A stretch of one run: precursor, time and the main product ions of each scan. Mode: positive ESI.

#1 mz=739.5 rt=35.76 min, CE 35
597.5  100
598.5  43
599.5  8

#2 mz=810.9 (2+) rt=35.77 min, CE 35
666.1  13
667.1  5
680.1  58
681.0  10
722.6  14
723.4  5
736.6  100
737.6  17
788.2  14
1065.6  8
1164.5  14
1165.6  10
1221.6  7
1222.8  6

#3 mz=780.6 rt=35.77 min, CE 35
379.5  31
427.5  31
441.2  19
500.6  48
502.5  100
577.3  33
595.5  34
618.3  47
627.6  34
717.8  20
725.8  24
744.3  50
761.4  76
763.1  25

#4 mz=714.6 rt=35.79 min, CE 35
534.4  16
573.5  9
574.6  3
696.4  100

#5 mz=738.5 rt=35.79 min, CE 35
597.5  100
598.6  32

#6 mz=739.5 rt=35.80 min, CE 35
597.5  100
598.4  39
599.4  8

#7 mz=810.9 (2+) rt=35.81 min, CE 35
666.0  24
680.1  100
681.1  20
722.7  23
736.4  95
737.1  81
738.0  10
788.1  29
793.6  16
1065.5  14
1066.6  11
1164.6  31
1165.6  20
1221.6  18

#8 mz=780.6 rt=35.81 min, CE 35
313.5  36
377.9  40
519.9  60
520.9  35
595.3  32
596.6  37
601.6  33
641.1  41
666.4  27
697.8  27
701.9  30
719.2  27
762.0  34
762.9  100

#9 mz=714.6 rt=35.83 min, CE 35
534.4  17
573.5  8
574.6  3
696.4  100

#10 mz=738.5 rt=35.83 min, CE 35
597.5  100
598.4  32

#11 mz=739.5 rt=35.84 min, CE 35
597.4  100
598.5  39
599.5  9

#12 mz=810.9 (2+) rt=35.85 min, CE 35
666.2  18
679.8  31
680.5  31
722.8  13
728.4  5
736.7  100
737.7  15
788.1  16
792.9  6
994.5  5
1065.4  7
1164.5  17
1165.6  9
1221.5  9

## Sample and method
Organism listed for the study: Glycine max
Acquired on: LTQ-FT (Thermo Fisher Scientific)
Run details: organism: Glycine max; cultivar: Tanbakuro; tissue: green seed
Title: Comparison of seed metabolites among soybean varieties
